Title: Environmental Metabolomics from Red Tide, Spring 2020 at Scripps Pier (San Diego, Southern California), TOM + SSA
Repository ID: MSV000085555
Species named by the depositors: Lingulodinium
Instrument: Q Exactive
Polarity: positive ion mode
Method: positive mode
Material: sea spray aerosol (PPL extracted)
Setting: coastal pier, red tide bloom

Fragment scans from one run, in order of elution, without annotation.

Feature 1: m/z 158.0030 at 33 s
++++ >70% | 106.992 / 125.003
+++ 30-70% | 97.008
++ 10-30% | 78.998
+ <10% | 111.969 / 130.008 / 158.003

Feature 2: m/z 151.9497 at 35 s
++++ >70% | 107.960
+++ 30-70% | 129.020
++ 10-30% | 101.026 / 106.004
+ <10% | 83.015 / 84.944 / 86.993 / 87.994 / 100.025 / 100.939 / 105.004 / 105.964 / 106.992 / 110.009 / 111.010 / 119.036 / 122.019 / 124.015 / 125.003 / 128.019 / 147.031 / 151.950

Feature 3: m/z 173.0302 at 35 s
++++ >70% | 150.014
+++ 30-70% | 122.020 / 132.004
++ 10-30% | 99.004
+ <10% | 81.071 / 85.065 / 97.008 / 104.009 / 109.065 / 109.101 / 126.972 / 127.075 / 149.961 / 155.070

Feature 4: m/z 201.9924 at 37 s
++++ >70% | 97.008 / 130.008 / 148.019
+++ 30-70% | 120.024
++ 10-30% | 78.998
+ <10% | 102.013 / 106.992 / 125.003 / 150.982 / 168.993 / 178.977 / 196.987

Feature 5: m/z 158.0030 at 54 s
++++ >70% | 106.992 / 125.003
+++ 30-70% | 97.008
++ 10-30% | 78.998
+ <10% | 84.960 / 95.050 / 97.065 / 98.061 / 99.045 / 102.092 / 111.969 / 112.076 / 112.084 / 113.060 / 123.044 / 130.008 / 140.071 / 158.003

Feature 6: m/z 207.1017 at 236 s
++++ >70% | 149.060 / 207.100
+++ 30-70% | 121.065 / 147.081 / 161.096
++ 10-30% | 91.055 / 93.070 / 95.050 / 99.045 / 105.070 / 107.050 / 109.065 / 119.086 / 133.102 / 143.086 / 165.091 / 179.107 / 189.055 / 189.091
+ <10% | 123.081 / 147.117 / 149.096

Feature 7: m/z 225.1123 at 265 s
++++ >70% | 165.091 / 179.107 / 207.102 / 225.111
+++ 30-70% | 99.045 / 109.065 / 111.044 / 119.086 / 123.081 / 137.096 / 147.080 / 161.096 / 207.138
++ 10-30% | 81.071 / 95.050 / 97.065 / 121.065 / 133.101 / 149.096 / 151.075 / 153.055 / 189.091

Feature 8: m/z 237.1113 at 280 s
++++ >70% | 237.110
++ 10-30% | 95.050 / 99.044 / 107.086 / 121.065 / 135.081 / 145.101 / 149.097 / 177.091 / 191.107 / 219.102 / 219.137
+ <10% | 109.065 / 119.086 / 121.102 / 123.081 / 131.086 / 163.112 / 173.096 / 177.127 / 179.070 / 195.102

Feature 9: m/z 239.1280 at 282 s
++++ >70% | 179.107 / 221.117 / 239.127
+++ 30-70% | 109.065 / 121.065 / 123.081 / 133.101 / 161.096 / 163.075 / 175.112 / 181.086 / 193.123 / 203.107
++ 10-30% | 95.050 / 95.086 / 99.045 / 119.086 / 135.081 / 137.096 / 151.076 / 165.092 / 193.086

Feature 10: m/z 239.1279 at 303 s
++++ >70% | 179.107 / 221.117 / 239.126
+++ 30-70% | 99.044 / 119.086 / 123.081 / 133.101 / 161.096 / 175.112 / 193.123 / 203.107
++ 10-30% | 95.050 / 95.086 / 105.070 / 107.086 / 109.065 / 111.044 / 135.081 / 137.060 / 151.112 / 181.086 / 221.152

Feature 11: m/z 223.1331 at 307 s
++++ >70% | 109.065 / 151.075 / 165.091 / 223.131
+++ 30-70% | 95.050
++ 10-30% | 81.034 / 93.071 / 107.086 / 121.102 / 123.081 / 135.080 / 145.101 / 149.096 / 159.117 / 163.075 / 163.112 / 177.091 / 177.127 / 205.123
+ <10% | 99.044 / 119.086 / 205.087

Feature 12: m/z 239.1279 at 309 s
++++ >70% | 179.107 / 221.117 / 239.127
+++ 30-70% | 95.050 / 99.045 / 109.065 / 119.086 / 123.081 / 133.101 / 161.096 / 165.091 / 175.112 / 193.122 / 203.107
++ 10-30% | 93.071 / 95.086 / 105.070 / 107.086 / 121.065 / 147.117 / 163.076 / 221.152

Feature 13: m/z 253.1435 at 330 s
++++ >70% | 235.133 / 253.142
+++ 30-70% | 109.065 / 189.127 / 193.122 / 195.101 / 217.123
++ 10-30% | 81.071 / 99.044 / 107.086 / 119.086 / 121.065 / 123.081 / 133.101 / 135.081 / 137.096 / 147.117 / 175.112 / 177.092 / 193.159 / 207.138 / 235.169

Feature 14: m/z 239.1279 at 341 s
++++ >70% | 179.107 / 221.117 / 239.127
+++ 30-70% | 81.071 / 93.070 / 95.086 / 97.065 / 99.045 / 105.070 / 107.086 / 109.065 / 119.086 / 123.081 / 133.101 / 137.096 / 147.117 / 161.096 / 165.091 / 175.112 / 193.122 / 203.107 / 221.153

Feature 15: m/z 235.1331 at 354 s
++++ >70% | 149.060 / 235.132
++ 10-30% | 95.050 / 105.070 / 109.005 / 109.065 / 119.086 / 121.065 / 133.102 / 147.081 / 147.117 / 157.102 / 159.117 / 161.096 / 165.091 / 175.076 / 175.112 / 189.091 / 189.127 / 217.123
+ <10% | 170.959 / 193.122

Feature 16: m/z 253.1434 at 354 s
++++ >70% | 235.133
+++ 30-70% | 123.081 / 149.060 / 175.112 / 189.128 / 193.123 / 217.122 / 253.143
++ 10-30% | 95.086 / 99.045 / 105.070 / 107.086 / 109.065 / 119.086 / 121.065 / 133.101 / 135.081 / 147.117 / 151.075 / 157.102 / 207.138 / 235.168

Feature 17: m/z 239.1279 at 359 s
++++ >70% | 123.081 / 179.107 / 221.118 / 239.127
+++ 30-70% | 81.071 / 83.086 / 93.070 / 99.045 / 105.070 / 107.086 / 109.065 / 109.102 / 111.081 / 119.086 / 121.101 / 133.101 / 137.096 / 161.096 / 175.112 / 181.086 / 193.122 / 221.153

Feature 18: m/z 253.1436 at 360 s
++++ >70% | 235.133 / 253.142
+++ 30-70% | 93.070 / 95.050 / 99.045 / 109.065 / 123.081 / 133.101 / 147.117 / 175.112 / 189.127 / 193.122 / 207.138 / 217.123 / 235.169
++ 10-30% | 95.086 / 105.070 / 119.086 / 121.101 / 135.080 / 137.096 / 159.117

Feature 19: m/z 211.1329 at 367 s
++++ >70% | 193.122
+++ 30-70% | 81.071 / 93.071 / 95.086 / 99.044 / 105.070 / 107.086 / 109.065 / 109.102 / 119.086 / 123.081 / 123.117 / 127.076 / 133.101 / 135.117 / 147.117 / 151.075 / 151.112 / 165.128 / 175.112 / 175.148 / 211.132

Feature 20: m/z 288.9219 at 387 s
++++ >70% | 90.977
+++ 30-70% | 220.935
+ <10% | 81.070 / 83.050 / 85.065 / 93.070 / 95.050 / 95.086 / 97.065 / 99.045 / 105.071 / 109.065 / 109.102 / 119.086 / 121.065 / 121.102 / 123.080 / 135.081 / 137.096 / 149.096 / 194.126 / 208.142

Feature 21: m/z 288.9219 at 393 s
++++ >70% | 90.977
+++ 30-70% | 220.935
+ <10% | 81.071 / 93.070 / 95.050 / 95.086 / 97.065 / 99.045 / 107.086 / 109.065 / 111.044 / 111.081 / 123.081 / 127.076 / 135.081 / 137.096 / 139.076 / 151.076 / 158.964 / 165.092 / 194.126 / 254.148

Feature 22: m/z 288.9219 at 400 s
++++ >70% | 90.977
+++ 30-70% | 220.935
+ <10% | 81.071 / 93.071 / 95.050 / 95.086 / 99.045 / 107.086 / 109.065 / 111.044 / 111.081 / 113.060 / 123.081 / 125.097 / 135.081 / 143.087 / 151.076 / 153.091 / 220.071 / 237.911 / 254.146 / 271.169

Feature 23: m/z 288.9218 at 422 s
++++ >70% | 90.977
+++ 30-70% | 220.935
+ <10% | 81.071 / 83.049 / 85.065 / 95.049 / 95.086 / 97.065 / 97.102 / 101.060 / 109.065 / 111.045 / 123.081 / 125.060 / 125.096 / 129.055 / 143.108 / 151.075 / 203.032 / 229.122 / 271.133 / 271.170

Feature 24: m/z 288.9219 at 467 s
++++ >70% | 90.977
+++ 30-70% | 220.935
+ <10% | 81.071 / 83.086 / 91.950 / 93.071 / 95.086 / 97.065 / 97.102 / 99.045 / 107.086 / 109.102 / 111.081 / 119.086 / 123.081 / 125.097 / 133.102 / 137.097 / 145.101 / 147.117 / 229.120 / 271.171

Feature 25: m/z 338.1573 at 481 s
++++ >70% | 175.109
+++ 30-70% | 101.060 / 192.112
++ 10-30% | 120.055 / 133.062 / 176.117 / 234.159 / 249.146
+ <10% | 78.006 / 85.066 / 87.045 / 119.047 / 134.070 / 147.078 / 184.137 / 191.104 / 207.101 / 219.135 / 232.929 / 311.999 / 312.035 / 338.162

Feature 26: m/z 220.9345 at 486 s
++++ >70% | 90.977
+ <10% | 93.070 / 95.086 / 105.071 / 107.086 / 113.060 / 119.050 / 119.086 / 123.081 / 133.102 / 135.080 / 147.044 / 147.117 / 159.117 / 161.096 / 161.133 / 163.112 / 175.149 / 179.107 / 203.108 / 203.144 / 203.180

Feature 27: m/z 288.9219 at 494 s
++++ >70% | 90.977
+++ 30-70% | 220.935
+ <10% | 81.071 / 83.086 / 95.086 / 99.045 / 109.066 / 109.102 / 113.060 / 123.080 / 133.101 / 135.117 / 137.096 / 147.117 / 161.133 / 217.195 / 235.206 / 236.174 / 254.182 / 271.132 / 271.170 / 288.925

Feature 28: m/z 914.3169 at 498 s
++++ >70% | 393.086
+++ 30-70% | 337.024 / 449.149
+ <10% | 83.050

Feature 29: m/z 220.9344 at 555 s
++++ >70% | 90.977
+ <10% | 81.071 / 95.050 / 95.086 / 99.044 / 107.086 / 119.086 / 133.101 / 135.117 / 147.118 / 149.023 / 159.117 / 161.096 / 161.133 / 163.112 / 165.091 / 175.112 / 175.148 / 179.107 / 203.107 / 203.143 / 203.180

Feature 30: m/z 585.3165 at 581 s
++++ >70% | 549.340 / 585.317
++ 10-30% | 283.115
+ <10% | 92.981 / 119.086 / 121.065 / 221.117 / 222.165 / 241.106 / 255.121 / 313.138 / 317.211 / 487.338 / 531.330

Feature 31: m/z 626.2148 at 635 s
++++ >70% | 355.070
+++ 30-70% | 91.058 / 223.063 / 225.043 / 285.010 / 299.062 / 359.029
++ 10-30% | 149.045 / 167.056 / 227.022 / 239.095 / 268.979 / 281.051 / 371.100 / 373.081 / 429.088
+ <10% | 93.037 / 105.071 / 221.085 / 241.092 / 283.031 / 303.020

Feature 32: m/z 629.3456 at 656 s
++++ >70% | 235.079 / 291.141 / 387.085
+++ 30-70% | 365.214
++ 10-30% | 179.016 / 309.152 / 331.022
+ <10% | 151.021 / 197.027 / 207.084 / 239.056 / 253.089 / 257.153 / 259.169 / 262.138 / 263.146 / 274.959 / 277.180 / 303.027 / 333.242 / 359.090 / 461.158

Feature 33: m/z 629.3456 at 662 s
++++ >70% | 235.079 / 291.141 / 387.085
+++ 30-70% | 365.214
++ 10-30% | 179.016 / 309.152 / 331.022
+ <10% | 151.021 / 197.027 / 207.084 / 239.056 / 253.089 / 257.154 / 259.169 / 262.139 / 263.146 / 274.959 / 276.118 / 303.027 / 333.242 / 359.090 / 461.157

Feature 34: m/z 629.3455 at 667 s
++++ >70% | 235.079 / 291.141 / 387.085
+++ 30-70% | 365.215
++ 10-30% | 179.016 / 309.152 / 331.023
+ <10% | 89.060 / 105.070 / 133.086 / 151.022 / 201.091 / 239.057 / 253.091 / 263.147 / 274.960 / 303.030 / 333.244 / 359.092 / 438.362 / 447.351 / 461.157

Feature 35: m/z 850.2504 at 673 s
++++ >70% | 355.070
+++ 30-70% | 91.058 / 285.010 / 299.061 / 359.029
++ 10-30% | 149.045 / 167.055 / 223.064 / 225.043 / 268.978 / 281.050 / 303.018 / 371.101 / 429.090
+ <10% | 227.023 / 239.095 / 283.031 / 297.083 / 311.994 / 342.998 / 344.976 / 373.081

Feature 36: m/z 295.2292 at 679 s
++++ >70% | 210.128 / 224.143
+++ 30-70% | 196.112 / 238.159 / 266.190
++ 10-30% | 182.096 / 252.175
+ <10% | 92.050 / 95.086 / 169.089 / 180.081 / 181.089 / 194.097 / 195.103 / 209.120 / 252.148 / 295.229

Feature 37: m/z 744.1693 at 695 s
++++ >70% | 299.061 / 418.995
+++ 30-70% | 91.058 / 149.045 / 167.055 / 239.095 / 489.055
++ 10-30% | 221.085 / 225.043 / 281.051 / 285.010 / 344.977 / 355.069 / 400.984 / 415.037 / 460.951 / 534.970
+ <10% | 227.023 / 283.030 / 359.027 / 478.963 / 552.979

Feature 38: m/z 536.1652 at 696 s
++++ >70% | 299.062
++ 10-30% | 91.058 / 149.045 / 167.056 / 281.051 / 344.976 / 415.037
+ <10% | 119.087 / 221.085 / 223.064 / 225.043 / 227.023 / 239.095 / 283.030 / 359.029 / 471.795 / 503.105

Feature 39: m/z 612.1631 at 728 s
++++ >70% | 299.062
+++ 30-70% | 223.064 / 225.043 / 355.070
++ 10-30% | 91.058 / 281.051 / 285.009 / 297.083
+ <10% | 209.012 / 225.066 / 227.022 / 267.000 / 268.978 / 283.030 / 303.021 / 311.988 / 371.103 / 373.082 / 574.626

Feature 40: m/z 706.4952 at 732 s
++++ >70% | 495.266
+++ 30-70% | 383.141 / 439.203 / 551.329 / 607.392
++ 10-30% | 327.078 / 663.455
+ <10% | 251.047 / 439.156

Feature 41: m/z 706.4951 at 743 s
++++ >70% | 495.266
+++ 30-70% | 439.203 / 551.329 / 607.391 / 663.454
++ 10-30% | 327.078 / 383.141
+ <10% | 147.118 / 327.114 / 497.273

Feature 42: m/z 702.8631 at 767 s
++++ >70% | 226.951
+++ 30-70% | 90.977 / 158.964
++ 10-30% | 362.926
+ <10% | 77.958 / 77.963 / 77.967 / 91.949 / 250.819 / 294.939 / 311.830 / 311.864 / 311.897 / 347.129 / 430.913 / 544.282

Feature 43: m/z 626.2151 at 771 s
++++ >70% | 299.062 / 355.070
+++ 30-70% | 91.058 / 223.064 / 225.043 / 285.010 / 359.028
++ 10-30% | 167.055 / 268.978 / 281.051 / 371.101 / 373.081 / 429.089
+ <10% | 149.045 / 227.022 / 239.095 / 283.031 / 297.083 / 303.020 / 341.018 / 342.996 / 445.119

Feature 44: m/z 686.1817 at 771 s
++++ >70% | 299.062 / 355.070
+++ 30-70% | 91.058 / 223.064 / 225.043 / 285.010
++ 10-30% | 268.978 / 281.051 / 359.029 / 371.102 / 373.081
+ <10% | 75.027 / 114.074 / 149.046 / 167.056 / 227.022 / 267.000 / 281.023 / 283.031 / 297.083 / 303.021 / 429.090

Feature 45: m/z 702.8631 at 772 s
++++ >70% | 226.951
+++ 30-70% | 90.977 / 158.964
++ 10-30% | 362.926
+ <10% | 91.948 / 294.939 / 320.799 / 410.836 / 430.914 / 625.499 / 693.461

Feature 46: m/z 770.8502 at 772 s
++++ >70% | 226.951
+++ 30-70% | 90.977 / 158.964
++ 10-30% | 362.926
+ <10% | 78.002 / 294.939 / 311.987 / 312.021 / 430.913

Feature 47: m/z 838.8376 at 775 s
++++ >70% | 226.952
+++ 30-70% | 90.977 / 158.964
++ 10-30% | 362.926 / 430.915
+ <10% | 77.993 / 77.999 / 204.039 / 224.964 / 294.939 / 311.967 / 312.008 / 312.039 / 498.901

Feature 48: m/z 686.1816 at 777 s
++++ >70% | 299.062 / 355.070
+++ 30-70% | 223.064 / 225.043
++ 10-30% | 91.058 / 281.051 / 285.009 / 359.029 / 373.081 / 429.088
+ <10% | 93.037 / 149.045 / 167.056 / 227.022 / 268.978 / 283.030 / 297.082 / 303.020 / 311.910 / 311.969 / 312.002 / 371.100

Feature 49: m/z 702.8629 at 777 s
++++ >70% | 226.951
+++ 30-70% | 90.977 / 158.964
++ 10-30% | 362.926
+ <10% | 294.939 / 311.859 / 311.897 / 311.962 / 362.969 / 430.914

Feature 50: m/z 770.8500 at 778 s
++++ >70% | 226.951
+++ 30-70% | 90.977 / 158.964
++ 10-30% | 362.926
+ <10% | 91.951 / 169.149 / 208.896 / 294.940 / 311.812 / 311.855 / 311.897 / 311.930 / 323.251 / 330.783 / 430.914 / 524.082 / 675.882 / 695.899 / 738.520

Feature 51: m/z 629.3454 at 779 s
++++ >70% | 235.079 / 291.141 / 387.085
+++ 30-70% | 365.215
++ 10-30% | 179.016 / 309.152 / 331.022
+ <10% | 151.022 / 197.027 / 202.099 / 207.084 / 239.057 / 253.089 / 263.146 / 274.961 / 292.200 / 303.026 / 311.960 / 312.002 / 333.243 / 359.092 / 461.157

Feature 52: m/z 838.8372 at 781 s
++++ >70% | 226.952
+++ 30-70% | 158.964
++ 10-30% | 90.977 / 362.926 / 430.913
+ <10% | 77.993 / 77.999 / 85.093 / 91.949 / 93.953 / 141.024 / 170.812 / 294.940 / 311.991 / 452.408

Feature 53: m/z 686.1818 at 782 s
++++ >70% | 299.062 / 355.070
+++ 30-70% | 223.064 / 225.043
++ 10-30% | 91.058 / 281.050 / 285.010 / 359.027 / 371.101 / 429.090
+ <10% | 77.963 / 77.969 / 167.056 / 227.022 / 268.979 / 283.031 / 297.082 / 303.022 / 311.868 / 311.970 / 373.082 / 469.569

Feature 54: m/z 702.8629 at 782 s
++++ >70% | 226.951
+++ 30-70% | 90.977 / 158.964
++ 10-30% | 362.926
+ <10% | 294.939 / 430.914

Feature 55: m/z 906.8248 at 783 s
++++ >70% | 226.951
+++ 30-70% | 90.977 / 158.964
++ 10-30% | 362.926
+ <10% | 294.939 / 430.913 / 449.662 / 498.901

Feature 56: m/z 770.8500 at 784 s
++++ >70% | 226.951
+++ 30-70% | 90.977 / 158.964
++ 10-30% | 362.926
+ <10% | 294.939 / 430.914

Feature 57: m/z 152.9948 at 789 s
++++ >70% | 111.969
+++ 30-70% | 89.003 / 117.960
++ 10-30% | 88.005 / 88.953 / 98.008 / 100.015 / 101.012 / 129.979 / 135.970
+ <10% | 79.997 / 97.010 / 102.023 / 102.949 / 112.018 / 113.964 / 115.964 / 126.972 / 130.017 / 133.974 / 140.976 / 147.967
